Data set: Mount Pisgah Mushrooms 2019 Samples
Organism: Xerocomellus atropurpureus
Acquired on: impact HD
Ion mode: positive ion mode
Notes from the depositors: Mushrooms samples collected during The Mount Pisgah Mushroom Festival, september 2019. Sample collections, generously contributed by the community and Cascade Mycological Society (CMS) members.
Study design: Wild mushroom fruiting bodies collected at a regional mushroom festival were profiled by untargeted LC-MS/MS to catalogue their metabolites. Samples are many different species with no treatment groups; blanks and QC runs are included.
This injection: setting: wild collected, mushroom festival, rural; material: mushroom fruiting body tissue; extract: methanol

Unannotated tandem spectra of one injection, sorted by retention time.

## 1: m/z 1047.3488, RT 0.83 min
peak_mz = [295.1051,445.1645,427.1528,277.0931,353.1142,213.0596,409.1411,335.1013,307.1057,296.1105]
height = [1.000,0.511,0.486,0.468,0.258,0.187,0.169,0.157,0.151,0.147]

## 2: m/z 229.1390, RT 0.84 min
peak_mz = [116.0465,86.0697,70.0356,72.0518,84.0523,69.0402,129.0791,184.0784,172.1164,138.0681]
height = [1.000,0.732,0.423,0.149,0.116,0.110,0.096,0.073,0.066,0.064]

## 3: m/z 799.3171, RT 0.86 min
peak_mz = [188.0523,205.0800,189.0560,206.0831,146.0384,427.1536,295.1057,277.0942,577.2101,409.1420]
height = [1.000,0.612,0.126,0.086,0.083,0.077,0.076,0.059,0.050,0.040]

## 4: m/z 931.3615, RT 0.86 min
peak_mz = [445.1653,205.0799,188.0524,427.1526,709.2574,213.0589,295.1061,577.2101,337.1163,409.1431]
height = [1.000,0.957,0.932,0.916,0.663,0.381,0.345,0.341,0.319,0.238]

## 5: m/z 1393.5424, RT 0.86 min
peak_mz = [205.0800,577.2115,188.0524,799.3163,427.1533,445.1651,578.2151,206.0835,295.1058,781.3068]
height = [1.000,0.604,0.415,0.188,0.172,0.162,0.161,0.119,0.115,0.094]

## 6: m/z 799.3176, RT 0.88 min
peak_mz = [188.0524,205.0801,189.0560,146.0385,206.0833,295.1059,427.1539,277.0946,409.1430,577.2095]
height = [1.000,0.571,0.125,0.087,0.082,0.071,0.070,0.059,0.040,0.040]

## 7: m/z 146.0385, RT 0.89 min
peak_mz = [91.0277,117.0335,118.0406,144.0582,143.0514,115.0296,116.0336,92.0305,89.0115,142.0437]
height = [1.000,0.636,0.557,0.379,0.357,0.263,0.086,0.068,0.059,0.056]

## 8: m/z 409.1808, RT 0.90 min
peak_mz = [188.0524,146.0385,205.0800,189.0558,159.0710,144.0593,147.0416,118.0410,170.0406,132.0580]
height = [1.000,0.269,0.136,0.124,0.054,0.053,0.029,0.026,0.023,0.021]

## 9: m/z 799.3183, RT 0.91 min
peak_mz = [188.0525,205.0801,189.0557,427.1536,295.1050,146.0385,206.0829,277.0935,409.1429,577.2108]
height = [1.000,0.555,0.119,0.090,0.084,0.076,0.071,0.070,0.055,0.054]

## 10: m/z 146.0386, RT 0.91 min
peak_mz = [91.0274,117.0336,118.0405,143.0508,144.0585,115.0302,116.0333,119.0440,142.0444,92.0314]
height = [1.000,0.737,0.661,0.432,0.388,0.241,0.115,0.102,0.086,0.077]

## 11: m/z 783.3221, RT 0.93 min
peak_mz = [188.0524,205.0800,411.1582,189.0559,561.2151,429.1715,261.0983,206.0822,412.1628,279.1084]
height = [1.000,0.504,0.245,0.123,0.108,0.082,0.078,0.065,0.064,0.064]

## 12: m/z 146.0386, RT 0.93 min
peak_mz = [91.0276,117.0331,118.0406,144.0579,143.0504,115.0296,92.0317,119.0451,127.0301,116.0336]
height = [1.000,0.830,0.547,0.410,0.313,0.255,0.108,0.100,0.086,0.076]

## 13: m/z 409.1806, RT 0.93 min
peak_mz = [188.0524,146.0385,189.0562,205.0804,144.0594,159.0715,147.0419,132.0570,170.0406,118.0412]
height = [1.000,0.285,0.134,0.123,0.072,0.056,0.032,0.031,0.031,0.022]

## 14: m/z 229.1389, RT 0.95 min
peak_mz = [196.0901,116.0464,86.0694,70.0359,154.0644,197.0927,117.0503,136.0539,184.1144,96.0566]
height = [1.000,0.983,0.320,0.287,0.124,0.082,0.054,0.049,0.045,0.043]

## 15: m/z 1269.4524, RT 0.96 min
peak_mz = [445.1640,205.0802,188.0520,427.1544,295.1060,313.1178,446.1678,577.2097,277.0932,409.1422]
height = [1.000,0.684,0.677,0.484,0.316,0.264,0.179,0.151,0.148,0.139]

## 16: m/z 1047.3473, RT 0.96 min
peak_mz = [445.1643,295.1057,427.1534,277.0952,313.1173,409.1421,446.1692,249.0966,363.1357,115.0144]
height = [1.000,0.716,0.639,0.351,0.337,0.294,0.239,0.183,0.167,0.159]

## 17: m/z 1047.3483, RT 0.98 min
peak_mz = [445.1653,295.1056,427.1535,277.0942,313.1172,409.1424,446.1690,115.0144,189.0728,353.1126]
height = [1.000,0.650,0.646,0.434,0.382,0.362,0.239,0.185,0.174,0.169]

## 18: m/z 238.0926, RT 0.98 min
peak_mz = [105.0446,91.0276,132.0582,84.0171,106.0483,103.0289,79.0259,149.0848,220.0814,192.0836]
height = [1.000,0.332,0.097,0.091,0.077,0.072,0.038,0.034,0.031,0.027]

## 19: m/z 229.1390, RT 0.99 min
peak_mz = [116.0462,86.0689,70.0363,196.0902,110.0456,69.0401,197.0979,162.0353,98.0341,154.0665]
height = [1.000,0.435,0.421,0.238,0.119,0.085,0.069,0.063,0.063,0.058]

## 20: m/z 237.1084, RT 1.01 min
peak_mz = [91.0275,105.0445,84.0171,220.0811,103.0284,92.0297,130.0289,108.0563,149.0843,106.0472]
height = [1.000,0.398,0.279,0.072,0.056,0.054,0.047,0.039,0.037,0.035]

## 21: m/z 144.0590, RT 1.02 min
peak_mz = [144.0586,115.0299,117.0357,91.0272,116.0354,127.0312,142.0435,128.0272,89.0118,118.0399]
height = [1.000,0.680,0.346,0.211,0.173,0.147,0.138,0.130,0.066,0.065]

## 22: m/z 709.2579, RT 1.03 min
peak_mz = [622.0255,149.0228,295.1062,115.0149,277.0929,189.0722,231.0875,249.0987,217.0690,147.0587]
height = [1.000,0.861,0.667,0.579,0.535,0.515,0.486,0.393,0.365,0.310]

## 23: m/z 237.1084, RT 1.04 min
peak_mz = [91.0278,105.0447,84.0169,106.0470,127.0092,150.0928,144.0576,220.0792,120.0583,153.1206]
height = [1.000,0.401,0.233,0.138,0.093,0.080,0.079,0.072,0.067,0.065]

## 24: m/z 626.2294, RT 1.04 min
peak_mz = [623.0321,624.0329,144.0594,467.1508,151.0543,277.0940,427.1502,541.0121,409.1419,249.0960]
height = [1.000,0.218,0.148,0.128,0.108,0.100,0.088,0.082,0.069,0.069]

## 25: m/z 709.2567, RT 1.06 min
peak_mz = [622.0291,149.0227,295.1063,115.0148,277.0948,249.0991,175.0563,189.0708,231.0853,259.0808]
height = [1.000,0.660,0.462,0.417,0.363,0.281,0.268,0.253,0.248,0.208]

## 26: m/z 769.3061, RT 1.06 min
peak_mz = [144.0588,161.0870,145.0623,162.0913,409.1431,427.1519,591.1915,115.0158,277.0936,151.0535]
height = [1.000,0.289,0.170,0.059,0.030,0.027,0.021,0.020,0.017,0.015]

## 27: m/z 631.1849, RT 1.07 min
peak_mz = [631.1854,613.1749,467.1482,485.1587,449.1399,614.1782,144.0590,319.1010,189.0684,615.1819]
height = [1.000,0.410,0.231,0.191,0.172,0.135,0.064,0.047,0.044,0.044]

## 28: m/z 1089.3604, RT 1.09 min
peak_mz = [295.1063,487.1772,353.1144,469.1671,277.0945,213.0600,335.1020,296.1103,470.1673,488.1767]
height = [1.000,0.562,0.422,0.399,0.378,0.253,0.174,0.161,0.125,0.124]

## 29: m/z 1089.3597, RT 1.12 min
peak_mz = [295.1058,487.1779,277.0956,353.1152,469.1648,213.0598,335.1027,451.1537,296.1102,488.1837]
height = [1.000,0.553,0.404,0.383,0.313,0.207,0.163,0.134,0.128,0.120]

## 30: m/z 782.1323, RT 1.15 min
peak_mz = [144.0591,161.0873,622.0295,145.0620,623.0363,143.0523,115.0295,117.0474]
height = [1.000,0.183,0.151,0.106,0.019,0.017,0.012,0.010]

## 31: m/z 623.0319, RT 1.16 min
peak_mz = [623.0311,540.0028,477.9842,558.0159,455.9836,393.9632,475.9880,541.0074,415.9698,413.9695]
height = [1.000,0.935,0.330,0.294,0.183,0.164,0.163,0.114,0.096,0.095]

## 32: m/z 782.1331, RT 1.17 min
peak_mz = [144.0591,161.0867,622.0284,145.0618,623.0302,162.0891,143.0524,540.0030]
height = [1.000,0.179,0.155,0.143,0.039,0.031,0.013,0.010]

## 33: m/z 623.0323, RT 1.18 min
peak_mz = [623.0307,540.0036,477.9847,558.0141,393.9628,455.9825,475.9889,415.9674,413.9702,331.9430]
height = [1.000,0.830,0.348,0.282,0.231,0.187,0.183,0.117,0.112,0.108]

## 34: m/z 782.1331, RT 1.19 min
peak_mz = [144.0593,161.0866,622.0266,145.0625,623.0334,162.0921,143.0497]
height = [1.000,0.214,0.183,0.130,0.019,0.017,0.016]

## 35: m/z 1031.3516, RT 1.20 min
peak_mz = [429.1701,411.1573,430.1743,279.1084,261.0982,219.0849,412.1632,297.1206,197.0632,507.1804]
height = [1.000,0.443,0.261,0.194,0.176,0.145,0.119,0.112,0.097,0.095]

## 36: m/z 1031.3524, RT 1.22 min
peak_mz = [429.1695,411.1590,430.1725,297.1239,279.1104,412.1595,197.0627,507.1813,375.1391,219.0836]
height = [1.000,0.440,0.207,0.195,0.152,0.113,0.112,0.106,0.099,0.097]

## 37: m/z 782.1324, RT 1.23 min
peak_mz = [144.0594,622.0294,161.0865,145.0611,623.0308,146.0645,411.1646,159.1246]
height = [1.000,0.201,0.192,0.083,0.033,0.022,0.017,0.016]

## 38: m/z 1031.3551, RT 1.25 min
peak_mz = [429.1694,411.1563,430.1727,261.0963,412.1589,279.1116,337.1179,197.0623,115.0165,489.1710]
height = [1.000,0.496,0.342,0.200,0.186,0.177,0.139,0.132,0.129,0.122]

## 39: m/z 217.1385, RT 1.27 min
peak_mz = [84.0167,130.0269,200.1106,88.0849,102.0296,85.0014,171.1291,71.0570,201.1136,131.0308]
height = [1.000,0.681,0.353,0.107,0.078,0.075,0.059,0.048,0.032,0.025]

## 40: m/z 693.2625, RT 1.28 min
peak_mz = [622.0295,411.1574,197.0632,149.0213,429.1626,115.0159,145.0805,412.1603,279.1088,261.1017]
height = [1.000,0.566,0.291,0.265,0.228,0.207,0.203,0.196,0.192,0.177]

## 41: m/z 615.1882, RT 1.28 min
peak_mz = [615.1879,451.1498,597.1849,469.1710,433.1380,470.1631,452.1582,295.1030,277.0945,213.0695]
height = [1.000,0.229,0.074,0.070,0.056,0.039,0.039,0.033,0.023,0.022]

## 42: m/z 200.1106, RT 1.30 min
peak_mz = [130.0277,200.1104,85.0010,84.0173,102.0301,94.9848,176.9617,131.0269]
height = [1.000,0.239,0.169,0.134,0.085,0.042,0.034,0.026]

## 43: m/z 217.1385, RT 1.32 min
peak_mz = [84.0169,130.0269,200.1105,85.0010,102.0295,88.0850,171.1295,71.0567,85.0198,201.1141]
height = [1.000,0.604,0.378,0.086,0.083,0.079,0.067,0.041,0.032,0.029]

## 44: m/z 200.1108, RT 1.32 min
peak_mz = [130.0269,200.1102,85.0015,84.0164,102.0303,94.9873,131.0308,112.0175]
height = [1.000,0.364,0.286,0.205,0.082,0.056,0.051,0.025]

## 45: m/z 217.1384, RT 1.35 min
peak_mz = [84.0168,130.0270,200.1104,88.0850,85.0010,102.0291,171.1303,71.0562,85.0202,201.1137]
height = [1.000,0.537,0.345,0.084,0.065,0.062,0.051,0.034,0.032,0.032]

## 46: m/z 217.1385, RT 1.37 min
peak_mz = [84.0169,130.0269,200.1106,85.0015,171.1288,102.0297,88.0848,71.0561,85.0199,201.1149]
height = [1.000,0.572,0.358,0.089,0.086,0.081,0.078,0.052,0.042,0.029]

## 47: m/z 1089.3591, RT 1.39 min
peak_mz = [295.1065,487.1769,277.0939,469.1656,213.0587,353.1136,335.1043,296.1101,451.1577,369.1110]
height = [1.000,0.655,0.485,0.479,0.438,0.329,0.209,0.207,0.171,0.145]

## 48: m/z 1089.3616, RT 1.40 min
peak_mz = [295.1065,487.1759,277.0959,353.1152,469.1647,213.0601,335.1034,451.1522,296.1102,470.1671]
height = [1.000,0.680,0.477,0.470,0.437,0.365,0.248,0.226,0.207,0.152]

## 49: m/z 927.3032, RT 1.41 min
peak_mz = [295.1057,277.0934,213.0591,353.1129,469.1651,487.1761,296.1109,335.1028,307.1052,451.1516]
height = [1.000,0.460,0.351,0.336,0.319,0.293,0.267,0.257,0.206,0.154]

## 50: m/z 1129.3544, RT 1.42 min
peak_mz = [1129.3517,967.2980,295.1045,470.1692,487.1771,296.1080,469.1638,1111.3315,277.0963,213.0567]
height = [1.000,0.106,0.048,0.040,0.033,0.031,0.028,0.028,0.027,0.027]

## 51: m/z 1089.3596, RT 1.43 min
peak_mz = [295.1061,487.1756,277.0950,469.1652,213.0585,353.1155,335.1019,296.1094,451.1579,488.1810]
height = [1.000,0.583,0.559,0.504,0.497,0.445,0.304,0.241,0.212,0.212]

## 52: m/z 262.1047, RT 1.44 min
peak_mz = [188.0528,146.0384,144.0587,132.0573,130.0418,170.0397,118.0405,159.0708,142.0445,147.0410]
height = [1.000,0.957,0.333,0.244,0.239,0.233,0.182,0.180,0.138,0.095]

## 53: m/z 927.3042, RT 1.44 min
peak_mz = [295.1061,277.0947,213.0595,487.1747,307.1090,353.1127,335.1033,488.1765,296.1098,369.1112]
height = [1.000,0.547,0.458,0.360,0.293,0.231,0.200,0.184,0.180,0.171]

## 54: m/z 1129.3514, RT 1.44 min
peak_mz = [1129.3501,967.3246,487.1765,469.1653,295.1015,968.3057,353.1154,1127.3210,296.1057,214.0598]
height = [1.000,0.086,0.077,0.047,0.041,0.038,0.038,0.037,0.033,0.026]

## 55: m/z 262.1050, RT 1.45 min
peak_mz = [188.0523,146.0390,132.0578,159.0715,118.0405,170.0393,144.0585,130.0418,171.0699,189.0566]
height = [1.000,0.829,0.292,0.285,0.225,0.224,0.210,0.189,0.092,0.066]

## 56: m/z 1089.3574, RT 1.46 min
peak_mz = [295.1076,487.1759,277.0933,469.1647,213.0595,353.1122,296.1078,451.1533,488.1831,470.1739]
height = [1.000,0.606,0.575,0.436,0.429,0.386,0.243,0.188,0.166,0.158]

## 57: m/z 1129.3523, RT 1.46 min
peak_mz = [1129.3542,967.2950,295.1061,487.1823,968.3089,1111.3568,489.1817,601.2132,488.1794]
height = [1.000,0.068,0.059,0.045,0.031,0.026,0.024,0.021,0.019]

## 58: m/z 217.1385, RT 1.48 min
peak_mz = [84.0169,200.1106,130.0267,88.0849,85.0014,102.0294,171.1296,201.1138,71.0561,85.0198]
height = [1.000,0.719,0.471,0.170,0.071,0.067,0.062,0.059,0.043,0.036]

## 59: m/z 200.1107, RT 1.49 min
peak_mz = [130.0274,200.1105,85.0013,84.0168,102.0289,94.9862,172.1165,88.0851,131.0327,112.9977]
height = [1.000,0.885,0.329,0.161,0.110,0.049,0.046,0.038,0.032,0.022]

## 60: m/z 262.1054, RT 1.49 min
peak_mz = [188.0517,146.0385,132.0580,170.0411,130.0432,159.0708,144.0579,118.0407,171.0721,161.0409]
height = [1.000,0.692,0.328,0.247,0.219,0.177,0.136,0.118,0.098,0.083]

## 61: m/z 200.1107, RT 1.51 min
peak_mz = [130.0271,200.1099,85.0006,102.0294,84.0163,172.1152,94.9857,131.0296,112.0131,86.0038]
height = [1.000,0.900,0.454,0.154,0.104,0.078,0.038,0.038,0.027,0.025]

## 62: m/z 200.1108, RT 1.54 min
peak_mz = [130.0265,200.1104,85.0010,84.0169,102.0279,153.1156,71.0574,88.0881,176.9613,112.0170]
height = [1.000,0.627,0.334,0.220,0.194,0.047,0.046,0.046,0.041,0.039]

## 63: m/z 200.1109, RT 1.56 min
peak_mz = [130.0266,200.1115,85.0013,84.0176,102.0293,112.0131,176.9592,181.0832,98.0355,88.0835]
height = [1.000,0.680,0.237,0.158,0.104,0.086,0.082,0.057,0.054,0.049]

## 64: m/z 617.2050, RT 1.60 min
peak_mz = [617.2032,540.0027,477.9862,558.0162,393.9634,485.1580,455.9846,467.1436,475.9868,415.9682]
height = [1.000,0.754,0.292,0.212,0.183,0.167,0.152,0.129,0.118,0.116]

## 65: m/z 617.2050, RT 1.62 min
peak_mz = [617.2045,540.0034,477.9858,558.0134,475.9925,393.9660,455.9829,415.9630,485.1607,467.1481]
height = [1.000,0.839,0.345,0.231,0.208,0.139,0.139,0.136,0.136,0.117]

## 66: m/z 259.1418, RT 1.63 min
peak_mz = [189.0588,170.0405,259.1395,190.0623,146.0495,188.0514,159.0732,130.9765,144.0366,172.0317]
height = [1.000,0.200,0.127,0.094,0.077,0.050,0.038,0.034,0.032,0.024]

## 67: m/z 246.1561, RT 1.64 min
peak_mz = [85.0014,86.0685,187.0775,144.0813,130.0431,168.1150,175.0818,161.0271]
height = [1.000,0.219,0.145,0.083,0.074,0.049,0.049,0.048]

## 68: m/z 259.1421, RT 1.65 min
peak_mz = [189.0585,170.0410,190.0639,259.1418,142.0433,146.0509,188.0532,145.0540,144.0343,171.0468]
height = [1.000,0.314,0.124,0.102,0.101,0.091,0.083,0.037,0.024,0.024]

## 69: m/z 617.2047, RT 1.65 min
peak_mz = [540.0045,617.2054,477.9865,558.0126,475.9894,467.1462,393.9609,455.9821,331.9409,413.9675]
height = [1.000,0.883,0.347,0.299,0.186,0.157,0.127,0.121,0.102,0.098]

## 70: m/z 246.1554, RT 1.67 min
peak_mz = [85.0009,187.0756,86.0687,130.0428,170.0440,103.0308,70.0367,144.0803,246.1520,189.0602]
height = [1.000,0.188,0.178,0.107,0.080,0.076,0.065,0.055,0.054,0.046]

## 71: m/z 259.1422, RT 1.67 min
peak_mz = [189.0585,170.0403,146.0489,188.0527,190.0612,142.0421,259.1403,171.0445,159.0695,118.0421]
height = [1.000,0.226,0.114,0.113,0.076,0.069,0.069,0.034,0.032,0.026]

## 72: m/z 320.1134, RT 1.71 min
peak_mz = [188.0521,146.0379,130.0423,159.0707,170.0401,169.0563,144.0599,205.0785,147.0414,132.0569]
height = [1.000,0.448,0.345,0.228,0.129,0.107,0.090,0.087,0.085,0.081]

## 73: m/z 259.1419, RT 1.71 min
peak_mz = [189.0589,170.0412,259.1399,146.0498,142.0423,144.0367,188.0521,115.0310,144.0600,148.9911]
height = [1.000,0.223,0.167,0.116,0.085,0.065,0.057,0.042,0.038,0.038]

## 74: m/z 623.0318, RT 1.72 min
peak_mz = [623.0319,540.0037,558.0154,477.9854,475.9925,393.9638,455.9846,415.9672,413.9698,331.9429]
height = [1.000,0.845,0.339,0.315,0.212,0.197,0.182,0.131,0.128,0.108]

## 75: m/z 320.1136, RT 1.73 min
peak_mz = [188.0523,146.0384,159.0715,130.0415,132.0577,144.0593,158.0609,143.0240,189.0570,170.0406]
height = [1.000,0.415,0.177,0.169,0.145,0.126,0.117,0.108,0.092,0.087]

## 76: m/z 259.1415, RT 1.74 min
peak_mz = [189.0590,259.1410,170.0412,146.0504,190.0610,148.9902,144.0352,119.0323,188.0533,147.0536]
height = [1.000,0.289,0.132,0.100,0.089,0.028,0.027,0.025,0.025,0.021]

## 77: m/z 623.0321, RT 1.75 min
peak_mz = [623.0319,540.0044,477.9850,558.0168,393.9624,455.9820,475.9882,415.9651,413.9704,541.0076]
height = [1.000,0.797,0.273,0.261,0.214,0.144,0.139,0.100,0.089,0.082]

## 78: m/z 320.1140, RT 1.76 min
peak_mz = [188.0515,146.0390,130.0423,159.0721,144.0583,170.0402,143.0234,189.0534,169.0558,132.0573]
height = [1.000,0.462,0.236,0.151,0.130,0.121,0.095,0.092,0.089,0.085]

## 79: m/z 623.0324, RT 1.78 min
peak_mz = [623.0320,540.0037,477.9856,558.0152,475.9892,393.9649,455.9810,415.9644,413.9703,541.0062]
height = [1.000,0.991,0.356,0.245,0.226,0.192,0.176,0.132,0.112,0.107]

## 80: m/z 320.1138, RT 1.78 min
peak_mz = [188.0528,146.0382,130.0422,159.0712,132.0578,88.0122,144.0587,189.0560,170.0402,239.0670]
height = [1.000,0.487,0.362,0.237,0.214,0.142,0.142,0.127,0.107,0.072]

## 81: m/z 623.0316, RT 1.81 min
peak_mz = [623.0323,540.0034,558.0143,477.9856,475.9868,393.9628,455.9829,413.9701,415.9662,331.9425]
height = [1.000,0.892,0.302,0.286,0.184,0.181,0.168,0.112,0.107,0.086]

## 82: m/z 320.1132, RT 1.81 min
peak_mz = [188.0522,146.0396,159.0704,170.0422,189.0534,169.0558,130.0380,118.0419,147.0385,144.0603]
height = [1.000,0.314,0.179,0.127,0.124,0.114,0.070,0.066,0.064,0.063]

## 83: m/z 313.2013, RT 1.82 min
peak_mz = [313.2015,243.1212,152.0730,151.0644,222.1551,123.0657,221.1495,193.1189]
height = [1.000,0.191,0.094,0.063,0.060,0.040,0.038,0.028]

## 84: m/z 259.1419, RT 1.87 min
peak_mz = [189.0587,257.1149,259.1425,146.0489,172.0298,190.0600,130.9806,144.0348,105.0459,167.0073]
height = [1.000,0.403,0.283,0.125,0.075,0.070,0.065,0.055,0.044,0.043]

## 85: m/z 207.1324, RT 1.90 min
peak_mz = [105.0445,190.1018,103.0294,120.0574,118.0406,207.1295,131.0348,132.0583,106.0466]
height = [1.000,0.238,0.174,0.090,0.065,0.057,0.051,0.051,0.044]

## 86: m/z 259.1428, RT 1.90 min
peak_mz = [257.1135,189.0597,259.1398,130.9800,146.0522,190.0621,215.0669,148.9904,105.0429,121.0529]
height = [1.000,0.549,0.185,0.091,0.072,0.070,0.055,0.054,0.052,0.044]

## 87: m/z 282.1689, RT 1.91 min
peak_mz = [236.1606,213.1065,110.0464,237.1617,221.1490,152.0728,165.0828,222.1588,282.1674,95.0348]
height = [1.000,0.188,0.166,0.124,0.088,0.072,0.061,0.059,0.057,0.048]

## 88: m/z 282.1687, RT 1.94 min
peak_mz = [236.1602,110.0462,213.1079,282.1681,237.1625,221.1483,209.1469,95.0343,99.0538,165.0812]
height = [1.000,0.143,0.135,0.127,0.117,0.075,0.043,0.038,0.035,0.034]

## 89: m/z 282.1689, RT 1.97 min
peak_mz = [236.1605,110.0462,237.1606,282.1688,221.1481,213.1073,209.1476,165.0819,127.0886,99.0534]
height = [1.000,0.108,0.107,0.106,0.080,0.075,0.043,0.043,0.037,0.029]

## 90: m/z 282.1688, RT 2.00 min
peak_mz = [236.1607,237.1644,110.0460,282.1676,213.1068,221.1474,209.1482,165.0805,99.0543,152.0730]
height = [1.000,0.150,0.143,0.101,0.074,0.069,0.052,0.046,0.043,0.042]

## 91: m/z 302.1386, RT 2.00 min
peak_mz = [188.0522,70.0360,146.0375,205.0793,144.0587,189.0552,170.0408,159.0716,130.0413,256.1312]
height = [1.000,0.714,0.361,0.198,0.157,0.138,0.107,0.097,0.062,0.060]

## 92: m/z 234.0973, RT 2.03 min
peak_mz = [105.0447,234.0974,103.0284,106.0489,79.0260,77.0103,110.0480,144.0576]
height = [1.000,0.129,0.108,0.065,0.050,0.035,0.018,0.014]

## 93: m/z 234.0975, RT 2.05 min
peak_mz = [105.0447,103.0292,234.0956,106.0480,79.0252,77.0101,130.0264,80.0288,154.0453]
height = [1.000,0.113,0.107,0.061,0.059,0.025,0.018,0.012,0.011]

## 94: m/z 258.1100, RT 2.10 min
peak_mz = [160.0556,241.0822,187.0679,132.0212,158.0396,142.0431,132.0570,168.0614,184.0565,213.0846]
height = [1.000,0.540,0.537,0.229,0.221,0.205,0.197,0.123,0.118,0.116]

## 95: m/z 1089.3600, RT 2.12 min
peak_mz = [295.1059,469.1642,487.1800,405.1480,277.0943,451.1540,353.1142,189.0733,231.0873,313.1187]
height = [1.000,0.927,0.831,0.715,0.644,0.635,0.606,0.444,0.393,0.330]

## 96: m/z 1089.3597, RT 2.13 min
peak_mz = [295.1057,469.1656,487.1765,277.0938,451.1538,405.1470,353.1156,189.0722,313.1159,335.1002]
height = [1.000,0.959,0.869,0.793,0.585,0.555,0.426,0.331,0.323,0.312]

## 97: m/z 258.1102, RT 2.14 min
peak_mz = [160.0551,187.0677,241.0825,132.0580,132.0218,130.0418,212.0550,142.0421,169.0553,144.0581]
height = [1.000,0.806,0.706,0.476,0.338,0.166,0.146,0.146,0.138,0.122]

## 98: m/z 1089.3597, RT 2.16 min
peak_mz = [295.1059,469.1662,487.1767,277.0947,405.1479,189.0724,353.1137,451.1541,231.0863,335.1019]
height = [1.000,0.933,0.844,0.764,0.522,0.472,0.463,0.452,0.430,0.360]

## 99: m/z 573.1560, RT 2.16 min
peak_mz = [492.1263,483.1209,272.0589,404.1096,525.1239,479.0653,497.0796,395.1015,543.1359,369.0774]
height = [1.000,0.376,0.336,0.282,0.204,0.185,0.185,0.175,0.166,0.162]

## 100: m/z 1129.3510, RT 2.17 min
peak_mz = [1129.3518,967.2990,487.1794,277.0946,469.1655,295.1074,1111.3474,968.2991,405.1464,965.2426]
height = [1.000,0.071,0.033,0.027,0.027,0.024,0.023,0.022,0.020,0.018]
